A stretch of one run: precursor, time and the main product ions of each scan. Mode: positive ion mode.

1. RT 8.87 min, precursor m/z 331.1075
-----
108.070; 12
203.040; 28
252.992; 14
254.988; 7
271.119; 7
275.122; 18
285.218; 29
287.135; 7
295.110; 9
299.218; 9
303.146; 9
312.226; 14
313.186; 100
314.091; 14
-----

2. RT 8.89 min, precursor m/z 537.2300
-----
281.087; 10
282.019; 11
310.230; 7
423.133; 5
452.240; 20
455.092; 7
481.158; 37
502.272; 12
504.139; 24
518.502; 15
519.463; 38
520.186; 100
520.998; 11
528.109; 7
-----

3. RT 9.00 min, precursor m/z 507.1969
-----
371.124; 11
427.177; 39
447.211; 4
451.201; 3
471.306; 5
472.259; 11
488.319; 5
489.388; 33
490.170; 100
490.812; 7
-----

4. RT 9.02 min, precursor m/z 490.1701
-----
119.077; 57
133.037; 17
265.068; 16
340.051; 13
396.120; 26
413.148; 18
427.187; 18
431.279; 12
444.156; 25
455.295; 17
471.366; 12
472.233; 100
473.195; 52
480.990; 12
-----

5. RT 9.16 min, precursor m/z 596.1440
-----
482.110; 21
489.089; 8
502.178; 10
503.110; 49
535.485; 8
550.375; 7
552.348; 7
560.349; 7
561.244; 25
566.043; 9
577.446; 24
578.345; 100
579.378; 60
587.032; 15
-----

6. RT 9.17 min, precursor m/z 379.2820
-----
90.990; 3
151.073; 8
227.124; 3
233.151; 10
265.177; 100
303.230; 4
309.204; 29
333.237; 7
379.281; 55
-----

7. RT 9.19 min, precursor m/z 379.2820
-----
233.091; 8
265.121; 100
265.746; 4
303.184; 14
309.152; 58
323.162; 4
333.194; 16
343.156; 4
349.244; 11
361.175; 60
362.105; 11
-----

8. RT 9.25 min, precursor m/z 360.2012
-----
183.102; 20
195.059; 5
297.136; 35
315.099; 100
325.189; 4
342.194; 7
343.166; 10
-----

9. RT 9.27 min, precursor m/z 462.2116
-----
392.298; 4
402.206; 3
406.277; 5
416.277; 7
418.329; 4
426.280; 4
427.278; 12
431.274; 8
443.512; 9
444.277; 55
445.185; 100
445.898; 3
453.000; 6
453.913; 4
-----

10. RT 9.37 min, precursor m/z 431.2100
-----
119.022; 100
135.021; 95
158.895; 14
267.079; 14
280.076; 14
281.128; 54
295.024; 19
311.172; 34
319.011; 15
320.110; 22
320.894; 13
325.169; 11
343.109; 17
413.207; 71
-----

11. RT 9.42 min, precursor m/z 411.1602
-----
111.013; 10
133.022; 82
196.115; 11
210.152; 22
237.093; 21
243.076; 58
261.116; 17
265.119; 15
277.147; 15
293.160; 37
317.107; 41
355.191; 29
393.244; 100
394.296; 25
-----

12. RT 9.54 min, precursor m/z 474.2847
-----
133.019; 14
265.124; 9
279.058; 15
340.108; 9
393.233; 9
411.279; 12
415.175; 12
418.207; 8
428.196; 71
439.226; 29
456.199; 87
457.239; 100
465.283; 18
465.979; 10
-----

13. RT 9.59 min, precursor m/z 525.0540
-----
413.195; 7
433.078; 17
440.211; 13
465.288; 9
469.203; 23
479.244; 9
481.279; 12
489.295; 16
490.267; 8
495.254; 7
506.323; 47
507.338; 100
508.258; 33
515.909; 18
-----

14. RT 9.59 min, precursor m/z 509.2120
-----
95.086; 5
109.102; 4
119.086; 5
151.037; 7
169.047; 7
181.047; 7
210.186; 4
226.180; 4
272.086; 8
373.143; 5
409.146; 31
424.170; 100
453.173; 73
509.214; 85
-----

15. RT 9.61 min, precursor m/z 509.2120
-----
373.120; 13
424.144; 39
444.754; 7
449.278; 8
453.161; 100
463.294; 9
465.297; 8
473.193; 10
474.215; 19
481.239; 10
490.419; 18
491.283; 79
492.198; 87
500.664; 8
-----

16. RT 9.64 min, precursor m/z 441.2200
-----
197.185; 7
211.149; 9
213.180; 9
227.103; 11
228.106; 11
335.088; 13
347.119; 25
385.153; 7
395.226; 9
405.293; 11
406.172; 17
422.339; 60
423.259; 100
424.277; 24
-----

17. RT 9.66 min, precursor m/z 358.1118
-----
149.002; 7
193.966; 4
266.225; 5
269.110; 7
277.100; 10
294.062; 13
295.102; 40
312.131; 85
322.190; 4
329.280; 6
330.230; 6
339.248; 14
340.124; 100
341.147; 49
-----

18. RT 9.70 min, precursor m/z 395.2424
-----
83.055; 5
85.020; 4
175.072; 5
201.060; 15
203.143; 6
221.074; 100
277.147; 39
295.128; 9
321.192; 4
339.183; 47
347.205; 8
349.153; 4
377.205; 39
378.232; 4
-----

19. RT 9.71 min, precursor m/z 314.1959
-----
195.098; 100
253.120; 8
296.204; 18
297.143; 19
-----

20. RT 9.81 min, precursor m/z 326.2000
-----
100.112; 19
142.938; 6
180.174; 5
208.169; 75
209.173; 10
226.180; 100
227.183; 13
308.258; 38
309.262; 9
-----

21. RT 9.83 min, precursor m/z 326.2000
-----
207.086; 12
208.131; 23
209.098; 6
225.105; 4
226.148; 13
227.132; 4
253.081; 8
270.182; 3
280.161; 10
281.157; 77
308.240; 100
309.167; 86
309.786; 4
-----

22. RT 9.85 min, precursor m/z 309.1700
-----
179.116; 6
207.050; 29
209.092; 10
221.105; 21
225.068; 13
233.123; 17
235.059; 6
249.087; 25
253.069; 15
263.122; 52
273.172; 7
279.101; 7
281.133; 15
291.130; 100
-----

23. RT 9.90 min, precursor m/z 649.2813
-----
355.120; 18
420.099; 14
464.350; 9
512.185; 43
514.222; 26
530.177; 56
532.223; 19
558.175; 100
568.045; 10
576.178; 84
588.186; 15
614.304; 45
631.385; 43
632.290; 50
-----

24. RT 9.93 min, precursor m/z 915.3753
-----
655.423; 29
687.506; 16
779.295; 20
801.387; 34
841.287; 14
855.410; 37
869.344; 18
871.840; 32
879.250; 15
880.590; 16
883.493; 12
885.266; 14
897.380; 100
898.401; 56
-----

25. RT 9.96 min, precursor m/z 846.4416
-----
415.315; 100
432.335; 94
596.202; 17
612.845; 31
635.321; 23
661.754; 74
713.267; 25
732.234; 17
746.658; 14
764.319; 16
793.384; 16
802.557; 19
811.458; 27
828.648; 61
-----

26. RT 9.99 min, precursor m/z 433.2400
-----
119.150; 6
135.106; 6
136.015; 8
281.216; 8
297.060; 5
298.149; 6
299.136; 14
320.972; 9
322.822; 9
377.233; 6
387.211; 7
397.245; 7
415.222; 54
416.181; 100
-----

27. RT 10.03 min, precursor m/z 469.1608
-----
275.088; 9
319.193; 19
321.241; 9
335.123; 7
367.280; 8
395.125; 7
409.325; 6
413.169; 12
423.259; 8
433.341; 8
450.361; 26
451.302; 100
452.331; 28
460.831; 17
-----

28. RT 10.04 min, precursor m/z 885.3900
-----
282.970; 4
453.207; 71
454.175; 100
455.172; 66
603.521; 3
625.538; 10
867.349; 10
868.453; 4
-----

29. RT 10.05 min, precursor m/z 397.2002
-----
119.033; 100
132.992; 4
247.053; 4
263.112; 17
277.083; 5
379.210; 12
-----

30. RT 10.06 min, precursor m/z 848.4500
-----
439.199; 12
649.586; 13
663.541; 31
747.631; 26
785.663; 16
788.522; 11
795.558; 13
804.382; 12
805.418; 20
813.425; 67
820.485; 12
829.588; 22
830.435; 100
831.437; 92
-----

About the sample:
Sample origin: Homo sapiens
Acquired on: LTQ Orbitrap Velos
Preparation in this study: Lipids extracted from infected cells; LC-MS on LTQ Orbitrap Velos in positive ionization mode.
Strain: 2B4
Method: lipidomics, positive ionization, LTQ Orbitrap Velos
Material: cells
Time: 12 h post-infection
Dose: MOI 5
Treatment: mock infection
Data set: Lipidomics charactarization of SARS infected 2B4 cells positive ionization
